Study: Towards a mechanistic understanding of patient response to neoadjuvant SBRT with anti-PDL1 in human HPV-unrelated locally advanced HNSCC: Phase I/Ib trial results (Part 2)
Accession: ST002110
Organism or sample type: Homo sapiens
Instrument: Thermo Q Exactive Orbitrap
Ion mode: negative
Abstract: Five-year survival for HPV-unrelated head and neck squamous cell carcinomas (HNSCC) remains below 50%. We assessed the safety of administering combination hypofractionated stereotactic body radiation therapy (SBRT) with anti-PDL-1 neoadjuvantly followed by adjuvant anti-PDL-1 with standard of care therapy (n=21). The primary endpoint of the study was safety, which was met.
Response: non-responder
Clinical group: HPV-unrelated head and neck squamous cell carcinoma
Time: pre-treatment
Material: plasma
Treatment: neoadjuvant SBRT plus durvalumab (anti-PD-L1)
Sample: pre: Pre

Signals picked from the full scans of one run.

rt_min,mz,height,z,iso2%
0.74,840.782,1.9e4,-,-
0.74,568.872,1.8e4,-,-
0.74,187.006,1.4e5,-,-
0.76,130.956,7.2e4,-,-
0.76,658.823,5.1e4,-,-
0.76,726.810,5.1e4,-,-
0.76,226.966,3.6e4,-,-
0.76,778.825,3.6e4,-,-
0.76,588.876,3.1e4,-,-
0.76,694.863,3.0e4,-,-
0.76,406.876,2.8e4,-,-
0.76,794.797,2.8e4,-,-
0.76,418.881,2.6e4,-,-
0.76,294.953,2.0e4,-,-
0.76,362.941,1.8e4,-,-
0.76,474.863,1.6e4,-,-
0.76,330.034,1.5e4,-,-
0.76,372.914,1.6e5,-,-
0.76,302.969,1.3e5,-,-
0.76,506.874,1.2e5,-,-
0.76,422.912,1.1e5,-,-
0.76,278.924,1.1e5,-,-
0.76,424.928,1.1e5,-,-
0.76,440.902,1.1e5,-,-
0.76,574.861,1.1e5,-,-
0.76,490.900,1.0e5,-,-
0.76,642.849,7.6e4,-,-
0.76,522.847,7.4e4,-,-
0.76,590.835,7.0e4,-,-
0.76,370.956,7.0e4,-,-
0.76,234.981,6.4e4,-,-
0.76,388.888,6.4e4,-,-
0.76,558.887,6.3e4,-,-
0.76,270.900,5.6e4,-,-
0.76,320.901,5.5e4,-,-
0.76,386.930,5.2e4,-,-
0.76,456.876,5.2e4,-,-
0.76,710.836,4.9e4,-,-
0.76,346.912,4.7e4,-,-
0.76,438.943,4.1e4,-,-
0.76,626.875,4.0e4,-,-
0.76,496.845,4.0e4,-,-
0.76,338.888,3.9e4,-,-
0.76,362.886,3.8e4,-,-
0.76,508.889,3.6e4,-,-
0.76,520.889,3.6e4,-,-
0.76,564.832,3.6e4,-,-
0.76,480.871,3.4e4,-,-
0.76,390.900,3.3e4,-,-
0.76,454.916,3.3e4,-,-
0.76,280.921,3.3e4,-,-
0.76,632.820,3.3e4,-,-
0.76,436.928,3.3e4,-,-
0.76,580.806,3.1e4,-,-
0.76,414.900,3.0e4,-,-
0.76,648.793,2.9e4,-,-
0.76,504.915,2.9e4,-,-
0.76,492.916,2.9e4,-,-
0.76,548.858,2.9e4,-,-
0.76,614.854,2.8e4,-,-
0.76,430.873,2.7e4,-,-
0.76,606.808,2.3e4,-,-
0.76,538.821,2.3e4,-,-
0.76,572.902,2.1e4,-,-
0.76,656.861,2.1e4,-,-
0.76,616.845,2.0e4,-,-
0.76,252.914,2.0e4,-,-
0.76,446.849,1.9e4,-,-
0.76,189.016,1.8e4,-,-
0.76,186.917,1.7e4,-,-
0.76,242.943,1.3e4,-,-
0.77,354.925,1.8e5,-,-
0.77,236.939,1.3e5,-,-
0.77,438.886,1.2e5,-,-
0.77,210.936,5.3e4,-,-
0.77,454.860,4.8e4,-,-
0.77,318.943,4.7e4,-,-
0.77,368.940,4.2e4,-,-
0.77,294.898,4.1e4,-,-
0.77,412.883,3.5e4,-,-
0.77,428.857,3.2e4,-,-
0.77,546.866,3.1e4,-,-
0.77,452.902,2.8e4,-,-
0.77,212.933,2.2e4,-,-
0.77,292.940,2.0e4,-,-
0.77,512.818,2.0e4,-,-
0.77,250.955,1.8e4,-,-
0.77,630.828,1.8e4,-,-
0.77,314.969,1.7e4,-,-
0.77,562.840,1.6e4,-,-
0.78,370.899,1.2e5,-,-
0.78,462.905,3.0e4,-,-
0.78,302.911,1.9e5,-,-
0.78,276.908,8.9e4,-,-
0.78,410.891,5.6e4,-,-
0.78,344.896,5.0e4,-,-
0.78,394.917,5.0e4,-,-
0.78,360.870,4.5e4,-,-
0.78,386.873,3.8e4,-,-
0.78,478.879,3.7e4,-,-
0.78,384.915,2.9e4,-,-
0.78,494.852,2.5e4,-,-
0.78,426.865,2.5e4,-,-
0.78,278.905,2.5e4,-,-
0.78,544.851,2.4e4,-,-
0.78,476.863,2.3e4,-,-
0.78,346.893,1.9e4,-,-
0.78,226.910,1.7e4,-,-
0.78,444.831,1.7e4,-,-
0.78,268.877,1.3e4,-,-
0.78,362.868,1.3e4,-,-
0.79,208.921,1.6e5,-,-
0.79,274.916,1.3e5,-,-
0.79,326.930,9.4e4,-,-
0.79,128.979,8.5e4,-,-
0.79,224.895,7.9e4,-,-
0.79,342.904,7.8e4,-,-
0.79,248.913,7.4e4,-,-
0.79,168.951,6.7e4,-,-
0.79,340.888,6.7e4,-,-
0.79,324.914,6.6e4,-,-
0.79,91.029,6.4e4,-,-
0.79,292.882,6.4e4,-,-
0.79,187.097,6.3e4,-,-
0.79,250.898,6.1e4,-,-
0.79,300.953,6.0e4,-,-
0.79,318.885,5.7e4,-,-
0.79,162.967,5.4e4,-,-
0.79,142.948,5.3e4,-,-
0.79,210.918,4.9e4,-,-
0.79,408.876,4.2e4,-,-
0.79,186.938,3.9e4,-,-
0.79,290.890,3.8e4,-,-
0.79,316.927,3.8e4,-,-
0.79,392.902,3.5e4,-,-
0.79,356.862,3.3e4,-,-
0.79,332.875,3.0e4,-,-
0.79,358.878,2.9e4,-,-
0.79,314.885,2.8e4,-,-
0.79,316.900,2.8e4,-,-
0.79,236.922,2.7e4,-,-
0.79,226.892,2.6e4,-,-
0.79,364.906,2.5e4,-,-
0.79,142.995,2.4e4,-,-
0.79,246.981,2.3e4,-,-
0.79,238.884,2.3e4,-,-
0.79,340.945,2.2e4,-,-
0.79,197.004,2.1e4,-,-
0.79,294.880,2.1e4,-,-
0.79,244.898,2.1e4,-,-
0.79,356.920,1.9e4,-,-
0.79,122.032,1.8e4,-,-
0.79,290.924,1.8e4,-,-
0.79,424.850,1.8e4,-,-
0.79,144.945,1.8e4,-,-
0.79,266.879,1.6e4,-,-
0.79,173.005,1.6e4,-,-
0.79,96.921,1.4e4,-,-
0.79,280.989,1.3e4,-,-
0.79,262.955,1.3e4,-,-
0.79,282.853,1.2e4,-,-
0.79,158.922,1.1e4,-,-
0.79,358.911,1.1e4,-,-
0.79,285.989,9.3e3,-,-
0.80,272.901,1.0e5,-,-
0.80,232.965,9.8e4,-,-
0.80,256.927,9.6e4,-,-
0.80,166.993,6.3e4,-,-
0.80,312.893,5.5e4,-,-
0.80,296.919,5.1e4,-,-
0.80,118.950,5.0e4,-,-
0.80,230.947,4.9e4,-,-
0.80,248.939,4.4e4,-,-
0.80,264.888,4.2e4,-,-
0.80,272.958,3.9e4,-,-
0.80,144.974,3.8e4,-,-
0.80,222.902,3.4e4,-,-
0.80,198.892,3.4e4,-,-
0.80,220.918,3.1e4,-,-
0.80,129.016,3.1e4,-,-
0.80,302.864,2.9e4,-,-
0.80,330.859,2.8e4,-,-
0.80,144.953,2.6e4,-,-
0.80,288.932,2.5e4,-,-
0.80,200.889,2.4e4,-,-
0.80,380.881,2.4e4,-,-
0.80,378.865,2.4e4,-,-
0.80,114.979,2.2e4,-,-
0.80,222.936,2.1e4,-,-
0.80,250.911,2.1e4,-,-
0.80,226.931,2.0e4,-,-
0.80,214.866,2.0e4,-,-
0.80,88.976,1.9e4,-,-
0.80,328.867,1.8e4,-,-
0.80,368.836,1.8e4,-,-
0.80,362.891,1.7e4,-,-
0.80,338.930,1.6e4,-,-
0.80,216.863,1.4e4,-,-
0.80,354.904,1.4e4,-,-
0.80,240.882,1.3e4,-,-
0.80,418.857,1.3e4,-,-
0.80,280.861,1.2e4,-,-
0.80,268.942,1.2e4,-,-
0.80,306.898,1.2e4,-,-
0.80,108.901,1.1e4,-,-
0.80,346.833,1.1e4,-,-
0.81,254.858,1.2e4,-,-
0.82,168.972,2.5e4,-,-
0.82,208.926,1.1e4,-,-
0.83,180.925,1.2e5,-,-
0.83,244.905,1.0e5,-,-
0.83,228.931,1.0e5,-,-
0.83,178.933,9.8e4,-,-
0.83,204.970,5.6e4,-,-
0.83,310.878,4.6e4,-,-
0.83,220.887,4.2e4,-,-
0.83,288.875,3.4e4,-,-
0.83,268.925,2.7e4,-,-
0.83,350.870,2.7e4,-,-
0.83,294.904,2.6e4,-,-
0.83,334.896,2.4e4,-,-
0.83,326.851,2.2e4,-,-
0.83,270.942,1.8e4,-,-
0.83,264.869,1.8e4,-,-
0.83,278.846,1.7e4,-,-
0.83,416.841,1.7e4,-,-
0.83,240.889,1.6e4,-,-
0.83,202.912,1.5e4,-,-
0.83,238.910,1.5e4,-,-
0.83,248.895,1.3e4,-,-
0.83,366.844,1.3e4,-,-
0.83,200.954,1.2e4,-,-
0.83,432.816,1.2e4,-,-
0.83,384.810,1.1e4,-,-
0.83,288.896,1.0e4,-,-
0.83,236.892,9.3e3,-,-
0.83,98.011,9.0e3,-,-
0.83,409.975,6.9e3,-,-
0.84,100.984,1.5e5,-,-
0.84,188.938,1.2e5,-,-
0.84,204.913,1.1e5,-,-
0.84,74.960,7.8e4,-,-
0.84,100.963,7.2e4,-,-
0.84,122.966,6.3e4,-,-
0.84,196.899,6.2e4,-,-
0.84,154.927,5.9e4,-,-
0.84,166.935,5.6e4,-,-
0.84,262.872,5.0e4,-,-
0.84,150.961,4.7e4,-,-
0.84,246.898,4.0e4,-,-
0.84,182.922,3.9e4,-,-
0.84,166.956,3.8e4,-,-
0.84,260.880,3.7e4,-,-
0.84,369.983,3.5e4,-,-
0.84,76.957,3.5e4,-,-
0.84,182.930,2.9e4,-,-
0.84,383.987,2.7e4,-,-
0.84,158.943,2.5e4,-,-
0.84,138.940,2.2e4,-,-
0.84,198.897,2.2e4,-,-
0.84,115.000,2.2e4,-,-
0.84,156.924,2.0e4,-,-
0.84,90.934,1.8e4,-,-
0.84,160.948,1.8e4,-,-
0.84,164.977,1.8e4,-,-
0.84,224.916,1.7e4,-,-
0.84,182.967,1.6e4,-,-
0.84,213.001,1.4e4,-,-
0.84,134.924,1.4e4,-,-
0.84,216.928,1.4e4,-,-
0.84,505.988,1.3e4,-,-
0.84,156.906,1.3e4,-,-
0.84,136.961,1.1e4,-,-
0.84,212.873,1.1e4,-,-
0.84,176.909,1.1e4,-,-
0.84,216.902,1.0e4,-,-
0.84,174.917,8.6e3,-,-
0.84,239.016,8.5e3,-,-
0.84,140.932,8.0e3,-,-
0.84,138.998,7.8e3,-,-
0.84,116.958,4.8e4,-,-
0.84,180.951,2.2e4,-,-
0.84,182.988,1.7e4,-,-
0.84,105.018,1.5e4,-,-
0.84,124.982,1.3e4,-,-
0.84,156.964,9.6e3,-,-
0.85,148.043,3.0e4,-,-
0.85,348.070,9.7e3,-,-
0.85,286.997,5.9e3,-,-
0.87,248.054,6.9e4,-,-
0.87,202.048,4.5e4,-,-
0.87,135.030,2.8e4,-,-
0.87,178.050,2.2e4,-,-
0.87,151.025,1.7e4,-,-
0.87,184.985,1.3e4,-,-
0.87,270.036,1.2e4,-,-
0.87,197.067,1.1e4,-,-
0.87,399.961,8.0e3,-,-
0.87,92.931,5.7e3,-,-
0.88,198.074,1.5e5,-,-
0.88,170.079,3.9e4,-,-
0.88,243.062,3.9e4,-,-
0.88,214.048,2.5e4,-,-
0.88,238.067,2.2e4,-,-
0.88,188.045,1.7e4,-,-
0.88,118.941,1.3e4,-,-
0.88,140.011,9.0e3,-,-
0.88,129.018,7.3e3,-,-
0.88,115.002,5.8e3,-,-
0.89,214.069,1.1e4,-,-
0.89,72.968,8.2e3,-,-
0.89,169.061,8.0e3,-,-
0.89,176.983,7.9e3,-,-
0.89,176.935,7.6e3,-,-
0.89,126.055,5.9e3,-,-
0.89,370.980,5.0e3,-,-
0.90,344.005,4.5e4,-,-
0.90,344.997,3.9e4,1,-
0.90,426.022,1.9e4,-,-
0.90,188.905,1.6e4,-,-
0.90,98.954,1.5e4,-,-
0.90,131.035,1.1e4,-,-
0.90,356.992,1.1e4,-,-
0.90,156.920,1.0e4,-,-
0.90,385.957,8.5e3,-,-
0.90,175.071,7.6e3,-,-
0.90,346.056,6.8e3,-,-
0.90,98.043,6.8e3,-,-
0.90,184.967,1.1e4,-,-
0.91,123.030,9.1e3,-,-
0.91,349.005,7.5e3,-,-
0.92,156.894,9.4e4,-,-
0.92,253.809,8.1e4,-,-
0.92,164.894,6.3e4,-,-
0.92,132.922,1.6e4,-,-
0.92,99.007,1.5e4,-,-
0.92,141.066,6.5e3,-,-
0.93,71.012,4.0e4,-,-
0.93,90.970,1.7e4,-,-
0.93,84.019,1.6e4,-,-
0.93,83.000,1.3e4,-,-
0.93,82.016,1.1e4,-,-
0.93,173.056,9.8e3,-,-
0.93,365.987,7.2e3,-,-
0.93,94.040,5.1e3,-,-
0.94,136.890,1.9e5,-,-
0.94,94.979,1.9e5,-,-
0.94,162.892,1.6e5,-,-
0.94,91.029,1.2e5,-,-
0.94,159.893,1.0e5,-,-
0.94,160.892,1.0e5,-,-
0.94,135.893,6.3e4,-,-
0.94,161.893,6.0e4,-,-
0.94,158.892,5.7e4,-,-
0.94,352.997,2.9e4,-,-
0.94,132.899,2.5e4,-,-
0.94,143.914,2.1e4,-,-
0.94,137.891,1.9e4,-,-
0.94,194.905,1.8e4,-,-
0.94,192.022,1.7e4,-,-
0.94,354.993,1.6e4,-,-
0.94,118.925,1.3e4,-,-
0.94,351.997,1.2e4,-,-
0.94,111.007,1.2e4,-,-
0.94,270.812,8.9e3,-,-
0.94,95.979,8.8e3,-,-
0.94,98.965,8.1e3,-,-
0.94,353.010,7.4e3,-,-
0.94,140.001,7.2e3,-,-
0.94,113.059,6.0e3,-,-
0.94,134.071,6.0e3,-,-
0.94,68.994,5.8e3,-,-
0.95,102.987,1.7e4,-,-
0.95,105.959,1.2e4,-,-
0.95,117.003,9.7e3,-,-
0.95,209.067,6.2e3,-,-
0.96,76.969,1.1e4,-,-
0.96,226.830,1.0e4,-,-
0.96,96.976,6.7e3,-,-
0.96,126.934,4.4e3,-,-
0.97,106.942,6.0e3,-,-
0.98,144.019,9.0e3,-,-
0.98,141.019,6.2e3,-,-
0.99,90.008,8.0e4,-,-
0.99,99.990,5.3e4,-,-
0.99,124.014,5.1e4,-,-
0.99,66.008,4.9e4,-,-
0.99,80.000,3.9e4,-,-
0.99,94.003,3.1e4,-,-
0.99,109.003,2.4e4,-,-
0.99,107.011,1.4e4,-,-
0.99,107.995,1.3e4,-,-
0.99,124.998,9.3e3,-,-
0.99,145.014,8.9e3,-,-
0.99,93.019,6.3e3,-,-
0.99,106.015,6.1e3,-,-
0.99,133.998,5.3e3,-,-
1.00,118.003,2.1e4,-,-
1.00,121.998,1.4e4,-,-
1.00,121.003,1.0e4,-,-
